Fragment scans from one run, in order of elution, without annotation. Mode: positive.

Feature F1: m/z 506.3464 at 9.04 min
'109.106' '5'
'113.135' '4'
'133.085' '7'
'177.121' '3'
'244.843' '3'
'309.268' '3'
'311.293' '100'
'312.301' '17'
'313.298' '5'
'377.210' '3'
'421.222' '3'
'457.281' '7'

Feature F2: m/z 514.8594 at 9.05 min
'109.098' '5'
'133.087' '5'
'189.067' '6'
'242.850' '7'
'311.295' '100'
'312.299' '10'
'321.238' '8'
'383.110' '6'

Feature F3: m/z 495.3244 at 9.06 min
'311.293' '6'
'312.298' '1'
'313.295' '1'
'495.322' '100'

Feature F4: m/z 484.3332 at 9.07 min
'89.084' '3'
'109.100' '3'
'133.084' '6'
'184.891' '4'
'221.128' '3'
'311.295' '100'
'312.298' '16'
'313.301' '3'
'481.260' '3'

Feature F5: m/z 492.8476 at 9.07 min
'109.093' '5'
'132.983' '4'
'133.082' '9'
'151.145' '5'
'158.968' '5'
'267.269' '8'
'268.275' '6'
'284.170' '5'
'297.284' '5'
'311.295' '100'
'312.297' '15'
'373.191' '5'

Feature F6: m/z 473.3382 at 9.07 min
'107.963' '4'
'109.098' '6'
'125.136' '4'
'133.081' '8'
'177.110' '9'
'267.270' '4'
'311.295' '100'
'312.297' '21'
'313.303' '9'

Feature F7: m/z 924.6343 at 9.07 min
'175.038' '2'
'226.951' '1'
'313.301' '1'
'399.051' '2'
'791.453' '2'
'922.020' '3'
'922.967' '1'
'924.632' '100'

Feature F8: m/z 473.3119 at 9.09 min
'89.061' '4'
'107.965' '3'
'115.075' '3'
'133.084' '10'
'146.025' '7'
'165.063' '3'
'184.886' '3'
'242.841' '3'
'311.292' '80'
'312.298' '25'
'313.309' '3'
'473.310' '100'

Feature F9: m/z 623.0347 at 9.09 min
'289.944' '10'
'291.938' '11'
'331.953' '14'
'351.964' '11'
'393.969' '21'
'413.974' '11'
'415.976' '15'
'455.987' '26'
'475.996' '18'
'477.989' '49'
'540.007' '88'
'541.007' '12'
'558.014' '36'
'623.032' '100'

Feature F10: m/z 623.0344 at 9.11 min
'204.972' '6'
'331.958' '11'
'351.963' '7'
'393.974' '20'
'413.980' '14'
'415.969' '11'
'455.987' '15'
'457.982' '8'
'475.996' '12'
'477.987' '40'
'540.006' '76'
'541.009' '13'
'558.018' '20'
'623.032' '100'

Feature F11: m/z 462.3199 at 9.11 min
'109.101' '4'
'151.150' '4'
'176.971' '4'
'249.259' '4'
'289.139' '4'
'311.294' '100'
'312.301' '15'
'333.196' '5'
'377.224' '4'

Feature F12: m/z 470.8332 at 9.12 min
'95.085' '16'
'109.101' '19'
'172.961' '16'
'221.143' '16'
'311.297' '100'
'312.297' '53'
'371.233' '16'

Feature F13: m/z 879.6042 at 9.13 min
'879.601' '100'

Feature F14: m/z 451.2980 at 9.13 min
'87.039' '12'
'176.067' '16'
'311.293' '68'
'451.295' '100'

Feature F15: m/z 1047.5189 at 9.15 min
'226.952' '5'
'879.605' '100'
'880.601' '40'
'881.593' '18'
'883.621' '6'
'980.675' '5'

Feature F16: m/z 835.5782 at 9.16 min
'835.575' '100'

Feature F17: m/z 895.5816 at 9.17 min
'413.210' '5'
'835.578' '100'
'835.898' '4'
'836.573' '29'
'837.577' '10'
'893.527' '12'

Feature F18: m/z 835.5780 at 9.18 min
'835.576' '100'

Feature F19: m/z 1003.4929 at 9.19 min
'162.053' '3'
'404.119' '4'
'792.508' '3'
'830.602' '3'
'835.573' '100'
'836.576' '36'
'837.586' '21'
'838.596' '7'
'929.198' '4'

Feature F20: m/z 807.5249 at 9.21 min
'311.290' '5'
'353.801' '5'
'373.155' '5'
'408.934' '5'
'807.523' '100'

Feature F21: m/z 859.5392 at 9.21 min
'175.091' '3'
'302.819' '3'
'311.296' '22'
'668.733' '3'
'791.552' '100'
'792.546' '37'
'793.553' '9'
'794.580' '3'

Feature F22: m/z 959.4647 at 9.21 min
'791.549' '100'
'792.478' '3'
'792.554' '54'
'793.547' '10'
'835.568' '4'
'864.525' '3'

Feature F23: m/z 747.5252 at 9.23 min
'312.295' '1'
'747.522' '100'

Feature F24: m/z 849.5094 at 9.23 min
'495.793' '4'
'791.458' '4'
'791.551' '100'
'792.550' '36'
'793.492' '5'
'793.558' '7'

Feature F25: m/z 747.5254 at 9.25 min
'747.522' '100'

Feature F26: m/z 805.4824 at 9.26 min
'484.792' '2'
'701.478' '3'
'747.525' '100'
'748.527' '50'
'749.527' '12'
'805.485' '5'

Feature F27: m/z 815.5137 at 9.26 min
'311.296' '11'
'312.294' '5'
'747.519' '100'
'748.528' '38'
'749.542' '11'

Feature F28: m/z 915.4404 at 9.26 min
'226.883' '2'
'612.424' '2'
'629.177' '3'
'747.519' '100'
'748.523' '41'
'749.533' '14'
'750.532' '3'
'913.443' '2'

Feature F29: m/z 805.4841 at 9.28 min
'701.498' '7'
'702.476' '5'
'747.446' '9'
'747.524' '100'
'748.524' '14'
'749.530' '17'

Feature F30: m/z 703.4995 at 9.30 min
'703.496' '100'
'703.992' '1'

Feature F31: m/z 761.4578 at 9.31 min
'191.033' '3'
'326.838' '3'
'475.295' '3'
'703.493' '100'
'704.499' '33'
'705.501' '9'
'706.486' '5'
'761.451' '5'

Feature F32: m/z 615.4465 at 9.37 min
'615.444' '100'
'615.908' '1'

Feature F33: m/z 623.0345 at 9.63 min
'287.943' '5'
'331.955' '7'
'351.962' '7'
'393.970' '16'
'413.975' '12'
'415.967' '9'
'416.962' '5'
'455.986' '11'
'475.993' '14'
'477.989' '32'
'540.006' '81'
'541.006' '12'
'558.016' '22'
'623.032' '100'

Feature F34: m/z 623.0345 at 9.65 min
'289.949' '5'
'331.954' '6'
'351.957' '5'
'393.970' '14'
'413.977' '11'
'415.971' '17'
'455.984' '13'
'457.987' '5'
'475.995' '15'
'477.988' '27'
'540.005' '82'
'541.010' '12'
'558.015' '26'
'623.032' '100'

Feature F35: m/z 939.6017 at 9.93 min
'139.045' '100'

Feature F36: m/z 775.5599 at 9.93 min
'133.088' '3'
'240.097' '3'
'350.151' '3'
'499.489' '3'
'775.556' '100'

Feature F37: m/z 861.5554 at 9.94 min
'415.173' '100'
'416.176' '19'
'471.234' '53'
'472.251' '14'
'527.301' '75'
'528.300' '22'
'563.238' '27'
'581.236' '21'
'582.234' '12'
'619.289' '20'
'620.294' '10'
'637.292' '18'
'675.349' '22'
'731.406' '13'

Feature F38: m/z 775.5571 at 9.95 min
'138.096' '3'
'165.089' '3'
'283.838' '4'
'334.156' '3'
'430.212' '3'
'505.341' '3'
'775.555' '100'

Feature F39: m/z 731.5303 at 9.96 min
'161.126' '4'
'174.999' '3'
'198.974' '3'
'351.154' '3'
'397.101' '4'
'465.329' '3'
'731.527' '100'

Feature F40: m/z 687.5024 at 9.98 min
'190.906' '4'
'253.110' '5'
'687.502' '100'

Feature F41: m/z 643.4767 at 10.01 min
'162.043' '5'
'282.045' '5'
'643.476' '100'

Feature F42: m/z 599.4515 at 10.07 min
'213.027' '5'
'289.224' '6'
'599.448' '100'

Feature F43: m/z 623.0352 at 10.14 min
'331.953' '12'
'351.960' '9'
'393.972' '19'
'395.966' '7'
'413.979' '15'
'415.974' '15'
'455.991' '16'
'457.982' '7'
'475.993' '22'
'477.990' '40'
'540.006' '100'
'541.006' '12'
'558.016' '33'
'623.031' '97'

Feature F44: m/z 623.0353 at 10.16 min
'331.952' '10'
'351.962' '6'
'393.971' '17'
'395.967' '4'
'413.977' '10'
'415.973' '10'
'455.986' '12'
'457.985' '6'
'475.994' '17'
'477.989' '34'
'540.006' '87'
'541.006' '8'
'558.015' '28'
'623.032' '100'

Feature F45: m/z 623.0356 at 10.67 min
'329.956' '5'
'331.955' '9'
'351.960' '7'
'393.971' '17'
'413.979' '12'
'415.971' '12'
'455.989' '13'
'457.981' '7'
'475.996' '19'
'477.988' '38'
'540.006' '94'
'541.009' '11'
'558.015' '31'
'623.033' '100'

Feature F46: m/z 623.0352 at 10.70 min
'289.942' '7'
'331.954' '11'
'351.960' '11'
'353.955' '6'
'393.970' '20'
'413.975' '13'
'415.971' '16'
'455.986' '17'
'475.994' '20'
'477.988' '40'
'540.005' '100'
'541.008' '13'
'558.015' '32'
'623.030' '95'

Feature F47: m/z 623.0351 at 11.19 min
'289.944' '7'
'331.955' '10'
'351.958' '7'
'353.958' '6'
'393.970' '21'
'413.977' '13'
'415.971' '15'
'455.987' '15'
'475.993' '20'
'477.991' '46'
'540.006' '100'
'541.008' '14'
'558.016' '31'
'623.033' '95'

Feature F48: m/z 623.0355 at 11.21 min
'289.942' '10'
'331.954' '11'
'351.957' '10'
'393.969' '24'
'413.976' '11'
'415.974' '16'
'455.988' '22'
'457.981' '7'
'475.991' '21'
'477.988' '41'
'540.005' '100'
'541.013' '14'
'558.015' '30'
'623.034' '95'

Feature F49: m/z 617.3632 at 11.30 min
'133.980' '8'
'219.174' '100'
'220.179' '8'
'221.179' '8'
'336.123' '24'
'338.115' '21'
'339.123' '9'
'351.128' '14'
'353.129' '14'
'355.127' '11'
'420.262' '6'
'509.307' '6'
'569.286' '8'
'615.575' '26'

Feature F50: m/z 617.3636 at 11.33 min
'205.168' '5'
'216.190' '5'
'219.175' '100'
'220.180' '22'
'317.078' '6'
'321.109' '7'
'336.127' '24'
'338.113' '18'
'351.122' '25'
'352.128' '7'
'353.123' '14'
'356.128' '6'
'615.574' '12'
'617.371' '9'

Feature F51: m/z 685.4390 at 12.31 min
'685.435' '100'

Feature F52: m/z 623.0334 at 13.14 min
'158.971' '14'
'167.998' '12'
'226.953' '19'
'329.963' '17'
'331.961' '21'
'393.977' '21'
'415.974' '37'
'455.992' '26'
'457.982' '20'
'476.001' '30'
'477.988' '58'
'540.006' '100'
'558.018' '20'
'623.030' '86'

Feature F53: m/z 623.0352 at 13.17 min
'125.991' '14'
'158.963' '16'
'216.928' '10'
'226.952' '25'
'393.968' '23'
'415.987' '19'
'455.985' '19'
'476.000' '13'
'477.995' '31'
'478.994' '12'
'540.006' '87'
'541.008' '14'
'558.012' '33'
'623.028' '100'

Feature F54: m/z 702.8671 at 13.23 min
'90.976' '4'
'158.964' '26'
'226.951' '100'
'294.934' '9'
'362.927' '24'
'363.930' '5'
'430.915' '11'
'498.898' '2'

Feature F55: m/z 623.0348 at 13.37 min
'331.952' '13'
'393.972' '22'
'413.976' '19'
'415.973' '18'
'455.984' '15'
'457.988' '7'
'475.994' '22'
'477.991' '42'
'478.986' '7'
'540.006' '100'
'541.012' '12'
'558.015' '33'
'559.021' '8'
'623.032' '78'

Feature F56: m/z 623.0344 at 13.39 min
'289.944' '8'
'331.953' '9'
'351.957' '6'
'353.955' '6'
'393.967' '17'
'413.978' '11'
'415.972' '11'
'455.985' '16'
'475.992' '15'
'477.990' '36'
'540.007' '97'
'541.009' '12'
'558.016' '28'
'623.033' '100'

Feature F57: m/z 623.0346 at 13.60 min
'331.954' '10'
'351.961' '8'
'353.957' '5'
'393.970' '18'
'413.976' '14'
'415.974' '14'
'455.989' '19'
'457.984' '6'
'475.992' '19'
'477.990' '37'
'540.006' '100'
'541.010' '15'
'558.016' '35'
'623.032' '100'

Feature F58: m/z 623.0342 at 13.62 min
'289.942' '7'
'331.955' '10'
'351.959' '7'
'393.971' '22'
'413.976' '13'
'415.973' '15'
'455.987' '20'
'457.983' '6'
'475.996' '22'
'477.990' '42'
'540.005' '100'
'541.005' '10'
'558.018' '31'
'623.032' '95'

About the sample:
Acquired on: maXis
Sample: setting: bioreactor; treatment: Glycocholic acid; time: 0 h
Study: Bile Acid Bioreactor Samples
MassIVE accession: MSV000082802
